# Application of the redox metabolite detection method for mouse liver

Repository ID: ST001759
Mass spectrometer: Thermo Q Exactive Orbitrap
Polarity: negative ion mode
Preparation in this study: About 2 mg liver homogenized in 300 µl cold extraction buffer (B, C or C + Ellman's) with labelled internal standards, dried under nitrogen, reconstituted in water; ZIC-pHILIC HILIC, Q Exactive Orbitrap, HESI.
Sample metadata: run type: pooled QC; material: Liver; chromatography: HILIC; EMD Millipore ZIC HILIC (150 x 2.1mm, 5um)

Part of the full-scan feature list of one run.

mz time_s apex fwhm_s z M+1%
303.034 487 3.5e4 9 - -
282.055 487 3.2e4 14 - -
199.098 487 3.1e4 45 - -
138.968 487 2.9e4 9 - -
135.035 489 1.5e5 6 - -
315.057 489 8.4e4 13 - -
334.992 489 5.6e4 9 - -
214.996 489 5.4e4 20 - -
348.055 489 4.3e4 8 - -
267.025 489 4.0e4 10 - -
180.991 489 3.8e4 15 - -
190.988 489 3.7e4 20 - -
281.052 490 3.1e5 14 - -
289.038 490 3.7e4 15 - -
115.004 490 2.1e5 21 - -
129.092 490 1.8e5 147 - -
546.958 490 1.4e5 13 1 21
96.977 490 9.5e4 8 - -
197.005 490 4.8e4 15 - -
100.041 490 3.0e4 72 - -
165.019 492 2.9e5 173 - -
135.036 492 1.5e5 6 - -
123.902 492 1.2e5 66 - -
325.095 492 7.9e4 6 - -
322.083 492 3.7e4 18 - -
137.025 492 3.4e4 29 - -
353.090 492 3.3e4 9 - -
220.008 492 3.2e4 8 - -
364.991 493 1.0e5 4 - -
426.938 493 9.7e4 4 - -
416.948 493 7.5e4 5 - -
260.993 493 6.0e4 5 - -
229.987 493 4.1e4 3 - -
276.987 493 4.0e4 3 - -
134.047 493 1.6e5 21 - -
437.026 493 1.5e5 12 1 14
144.007 493 7.8e4 21 - -
141.092 493 4.8e4 209 - -
298.943 493 4.1e4 5 - -
125.900 493 3.7e4 6 - -
285.536 495 3.2e5 11 2 20
83.014 495 6.2e4 66 - -
337.042 495 6.0e4 18 - -
852.151 495 4.3e4 12 - -
291.036 495 4.1e4 6 - -
574.086 495 4.0e4 14 - -
160.025 495 3.4e4 15 - -
616.046 495 3.1e4 12 - -
274.130 496 2.9e4 12 - -
157.037 497 1.6e5 21 - -
594.063 497 1.1e5 12 1 15
140.978 497 5.4e4 15 - -
94.993 497 3.2e4 14 - -
97.004 497 3.0e4 14 - -
425.569 498 7.9e4 12 2 38
190.036 498 4.0e5 24 - -
99.009 498 2.2e5 20 - -
142.999 498 2.1e5 36 - -
319.031 498 3.8e4 12 - -
96.985 498 2.8e4 36 - -
100.986 500 2.1e5 53 - -
364.991 500 1.9e5 3 1 20
279.053 500 1.8e5 3 - -
295.885 500 1.6e5 17 1 8
426.937 500 1.5e5 3 - -
172.958 500 1.4e5 36 - -
260.993 500 1.1e5 3 - -
335.043 500 8.9e4 3 - -
416.947 500 8.8e4 3 - -
229.987 500 7.2e4 3 - -
350.976 500 7.0e4 3 - -
122.968 500 6.0e4 21 - -
298.943 500 5.1e4 3 - -
321.985 500 4.8e4 3 - -
276.987 500 4.7e4 3 - -
266.151 500 4.6e4 3 - -
278.057 500 4.4e4 3 - -
137.036 500 4.0e4 14 - -
258.921 500 3.3e4 6 - -
362.993 500 2.9e4 3 - -
294.180 500 2.9e4 21 - -
111.009 501 2.3e5 26 - -
88.040 501 1.0e5 33 - -
156.943 501 6.4e4 20 - -
188.939 501 5.5e4 23 - -
228.932 501 5.2e4 20 - -
222.915 501 3.9e4 20 - -
125.900 501 3.8e4 9 - -
300.040 501 3.7e4 14 - -
299.880 501 3.1e4 6 - -
204.913 501 3.0e4 15 - -
194.991 501 2.8e4 20 - -
206.950 503 4.5e4 17 - -
93.019 503 3.6e4 6 - -
203.054 503 3.4e4 11 - -
151.077 503 2.8e4 21 - -
320.093 504 3.4e5 13 1 11
347.026 504 9.4e4 11 - -
152.980 504 3.4e4 6 - -
179.989 504 3.1e4 12 - -
99.009 506 2.8e5 21 - -
111.009 506 2.7e5 5 - -
174.041 506 2.2e5 20 1 7
254.016 506 2.1e5 13 1 8
364.991 506 1.6e5 3 1 13
90.971 506 1.5e5 138 - -
426.938 506 1.4e5 3 1 17
260.993 506 9.8e4 3 - -
130.023 506 7.8e4 46 - -
229.987 506 6.8e4 5 - -
276.988 506 6.6e4 6 - -
350.976 506 6.6e4 2 - -
124.040 506 6.2e4 117 - -
236.005 506 5.3e4 12 - -
342.075 506 4.5e4 11 - -
309.174 506 4.0e4 21 - -
125.900 506 3.8e4 9 - -
279.053 506 3.7e4 5 - -
159.543 506 3.3e4 15 - -
187.061 506 3.2e4 29 - -
321.985 506 2.8e4 2 - -
398.957 506 2.8e4 5 - -
275.041 506 2.8e4 17 - -
376.137 507 1.5e5 12 - -
369.122 507 9.1e4 7 - -
155.993 507 5.7e4 9 - -
93.001 507 4.5e4 86 - -
154.015 507 4.2e4 33 - -
154.948 507 4.1e4 30 - -
397.117 507 3.9e4 6 - -
114.020 507 3.3e4 30 - -
293.051 508 2.8e4 12 - -
396.971 509 1.8e5 5 - -
397.964 509 1.5e5 4 - -
260.993 509 8.6e4 4 - -
132.067 509 4.0e4 9 - -
307.085 509 3.5e4 10 - -
377.141 509 3.2e4 10 - -
107.050 509 3.2e4 20 - -
116.929 509 3.0e4 21 - -
239.115 509 2.9e4 13 - -
283.030 510 2.0e5 24 - -
217.030 510 2.0e5 15 - -
141.980 510 1.4e5 18 - -
353.073 510 1.1e5 15 - -
133.014 510 3.8e4 41 - -
221.182 510 3.3e4 15 - -
361.008 510 3.2e4 12 - -
83.014 512 9.3e4 6 - -
226.039 512 3.5e4 7 - -
93.019 512 3.3e4 9 - -
378.085 512 3.1e4 11 - -
117.056 512 2.9e4 7 - -
141.017 513 1.1e5 28 - -
377.043 513 9.1e4 9 - -
287.512 513 7.4e4 9 - -
282.034 513 5.1e4 24 - -
417.951 513 4.8e4 6 - -
383.025 513 3.3e4 7 - -
140.988 513 3.2e4 12 - -
232.094 513 3.2e4 3 - -
353.201 513 2.9e4 12 - -
257.240 513 2.8e4 9 - -
123.009 513 2.8e4 30 - -
323.080 514 3.8e5 12 1 13
322.083 514 9.7e4 7 - -
364.991 515 2.0e5 4 1 12
118.041 515 8.8e4 281 - -
279.053 515 7.5e4 3 - -
242.052 515 6.3e4 12 - -
351.075 515 5.5e4 7 - -
335.043 515 5.4e4 3 - -
159.067 515 4.5e4 36 - -
358.025 515 4.4e4 9 - -
479.089 515 4.3e4 15 - -
155.000 515 4.3e4 7 - -
257.026 515 3.9e4 10 - -
185.118 515 3.8e4 74 - -
396.096 515 2.9e4 6 - -
409.061 515 2.8e4 9 - -
416.948 516 2.8e5 6 - -
426.938 516 1.5e5 4 1 13
260.993 516 1.1e5 4 - -
229.987 516 7.4e4 4 - -
338.078 516 5.1e4 9 - -
276.988 516 4.8e4 4 - -
287.011 516 3.8e5 7 - -
339.075 516 2.3e5 10 1 11
308.099 516 2.1e5 15 - -
195.040 516 1.8e5 10 - -
196.979 516 1.6e5 7 - -
138.986 516 1.1e5 7 - -
350.976 516 9.8e4 6 - -
405.089 516 7.9e4 15 - -
377.545 516 6.0e4 4 - -
221.048 516 5.3e4 7 - -
343.967 516 5.1e4 7 - -
251.009 516 4.0e4 10 - -
433.067 516 3.6e4 4 - -
299.036 516 3.4e4 9 - -
413.111 516 3.2e4 9 - -
239.202 516 3.1e4 9 - -
223.134 516 3.1e4 10 - -
182.010 516 3.0e4 15 - -
299.044 516 2.9e4 13 - -
413.092 517 2.0e5 12 - -
387.079 518 3.8e5 16 1 16
217.033 518 2.7e5 15 - -
397.018 518 7.0e4 6 - -
72.993 518 6.9e4 14 - -
168.013 518 5.7e4 18 - -
169.124 518 5.0e4 20 - -
150.002 518 3.5e4 13 - -
377.003 518 3.4e4 15 - -
237.007 518 2.9e4 3 - -
289.054 519 3.7e4 6 - -
391.110 519 3.5e5 9 1 15
83.014 519 1.4e5 7 - -
90.028 519 1.3e5 24 - -
153.017 519 1.3e5 27 - -
195.068 519 8.1e4 9 - -
159.030 519 5.3e4 19 - -
367.069 519 5.1e4 8 - -
205.052 519 4.4e4 27 - -
414.095 519 3.3e4 10 - -
191.068 521 6.7e4 19 - -
453.092 521 4.3e4 12 - -
375.115 521 3.5e4 7 - -
331.098 521 3.3e4 7 - -
267.072 521 3.2e4 10 - -
562.169 521 3.0e4 12 - -
401.112 521 2.8e4 13 - -
76.970 522 3.2e5 93 - -
395.064 522 2.9e5 16 1 21
299.025 522 2.3e5 16 - -
75.009 522 2.1e5 10 - -
401.100 522 1.7e5 10 - -
368.089 522 1.1e5 9 - -
417.071 522 9.0e4 10 - -
298.029 522 5.7e4 15 - -
144.038 522 5.1e4 13 - -
254.078 522 3.9e4 12 - -
549.112 522 3.9e4 10 - -
472.064 522 3.8e4 4 - -
571.095 522 3.3e4 10 - -
439.149 523 3.4e5 13 1 25
563.165 523 1.0e5 13 - -
394.068 523 7.7e4 15 - -
463.094 523 5.7e4 21 - -
530.105 523 3.2e4 12 - -
461.078 523 3.0e4 12 - -
686.138 523 2.9e4 13 - -
547.169 524 2.8e5 15 1 22
352.094 524 1.7e5 10 - -
168.082 524 1.6e5 191 - -
354.058 524 1.3e5 15 - -
219.071 524 1.3e5 10 - -
158.127 524 9.4e4 281 - -
421.587 524 7.7e4 4 - -
331.051 524 7.5e4 9 - -
571.151 524 6.0e4 7 1 55
729.100 524 5.4e4 9 - -
185.082 524 5.1e4 12 - -
220.147 524 4.6e4 12 - -
332.558 524 4.1e4 6 - -
570.154 524 4.0e4 6 - -
412.091 524 3.7e4 6 - -
372.103 524 3.5e4 8 - -
309.102 524 3.1e4 4 - -
127.003 524 3.0e4 6 - -
298.115 525 1.6e5 16 - -
386.108 525 3.3e4 15 - -
124.007 525 2.9e5 4 - -
176.044 525 1.8e5 12 - -
310.102 525 1.5e5 10 - -
348.025 525 1.2e5 16 - -
334.071 525 8.4e4 6 - -
313.062 525 8.4e4 9 - -
181.029 525 7.4e4 12 - -
369.029 525 7.2e4 10 - -
394.081 525 6.3e4 19 - -
546.172 525 6.0e4 12 - -
141.019 525 4.5e4 21 - -
286.920 525 4.2e4 12 - -
642.183 525 3.7e4 7 - -
149.010 525 3.7e4 9 - -
326.043 525 3.5e4 13 - -
331.046 525 3.3e4 4 - -
239.140 525 3.2e4 4 - -
331.112 525 3.1e4 4 - -
393.084 525 2.9e4 4 - -
346.126 525 2.7e4 9 - -
359.120 526 2.0e5 27 1 22
334.126 526 1.6e5 7 1 16
685.137 526 7.9e4 13 - -
519.121 526 3.3e4 6 - -
373.083 527 2.3e5 15 1 14
149.046 527 1.8e5 34 - -
686.104 527 1.7e5 9 1 30
163.074 527 1.3e5 13 - -
305.065 527 1.2e5 10 - -
125.001 527 1.2e5 12 - -
364.992 527 9.6e4 3 - -
227.992 527 9.2e4 16 - -
663.153 527 8.9e4 10 1 31
331.093 527 8.6e4 16 - -
143.556 527 8.3e4 18 - -
97.030 527 6.7e4 19 - -
229.987 527 6.5e4 4 - -
331.089 527 6.3e4 6 - -
350.975 527 6.0e4 4 - -
259.984 527 5.6e4 4 - -
355.050 527 5.6e4 10 - -
231.099 527 5.4e4 10 - -
155.059 527 5.3e4 10 - -
193.036 527 5.1e4 9 - -
258.985 527 4.8e4 4 - -
245.013 527 4.3e4 4 - -
248.065 527 4.1e4 7 - -
393.066 527 3.6e4 9 - -
413.076 527 3.6e4 13 - -
305.212 527 3.6e4 4 - -
396.083 527 3.6e4 6 - -
328.079 527 3.4e4 6 - -
73.793 527 3.3e4 9 - -
269.088 527 3.2e4 10 - -
116.035 527 3.1e4 12 - -
73.793 527 3.0e4 9 - -
114.056 527 3.0e4 6 - -
542.060 527 2.8e4 6 - -
445.083 527 2.8e4 4 - -
333.077 528 1.9e5 16 - -
206.031 528 1.3e5 37 - -
341.073 528 9.7e4 9 - -
310.126 528 9.2e4 7 - -
397.080 528 8.0e4 12 - -
133.087 528 7.7e4 189 - -
171.066 528 7.2e4 18 - -
130.062 528 7.2e4 6 - -
383.047 528 6.9e4 7 - -
199.982 528 4.6e4 7 - -
99.045 528 4.6e4 33 - -
228.099 528 4.0e4 3 - -
378.085 528 3.7e4 7 - -
239.202 528 3.3e4 4 - -
273.007 528 3.2e4 10 - -
365.052 529 1.2e5 12 - -
381.074 529 6.3e4 10 - -
84.009 529 9.3e4 191 - -
551.068 529 6.4e4 7 - -
137.036 529 6.0e4 18 - -
224.083 529 4.6e4 7 - -
254.698 529 3.6e4 7 - -
242.221 529 3.0e4 3 - -
269.028 529 2.9e4 4 - -
289.117 529 2.7e4 9 - -
352.077 531 7.1e4 7 - -
192.023 531 2.1e5 16 - -
349.059 531 1.6e5 9 1 6
130.051 531 1.2e5 10 - -
529.086 531 8.8e4 9 - -
74.991 531 8.7e4 183 - -
339.057 531 8.5e4 9 - -
250.145 531 6.8e4 12 - -
500.051 531 5.5e4 4 - -
154.087 531 4.5e4 10 - -
395.021 531 3.9e4 4 - -
349.042 531 3.8e4 4 - -
277.145 531 3.4e4 7 - -
441.052 531 3.2e4 6 - -
382.064 531 3.1e4 6 - -
372.032 532 7.6e4 7 - -
319.048 532 6.0e4 6 - -
366.040 532 4.7e4 4 - -
389.014 532 4.2e4 10 - -
386.066 532 3.8e4 9 - -
390.049 532 3.5e4 6 - -
234.158 532 3.5e4 4 - -
266.151 532 3.4e4 4 - -
265.164 532 3.3e4 6 - -
519.028 532 3.3e4 4 - -
502.220 532 3.1e4 19 - -
337.996 532 3.1e4 4 - -
189.004 534 3.0e5 19 - -
478.069 534 1.4e5 9 1 8
396.971 534 8.3e4 8 - -
299.044 534 4.6e4 4 - -
298.047 534 4.2e4 4 - -
280.236 534 3.7e4 4 - -
543.062 534 3.5e4 4 - -
241.145 534 3.5e4 4 - -
403.093 534 3.3e4 7 - -
95.014 535 3.2e5 36 - -
371.066 535 7.0e4 6 - -
571.053 535 5.8e4 7 - -
294.029 535 4.5e4 4 - -
332.058 535 4.4e4 3 - -
239.202 535 4.4e4 3 - -
353.201 535 4.1e4 3 - -
374.086 535 3.9e4 4 - -
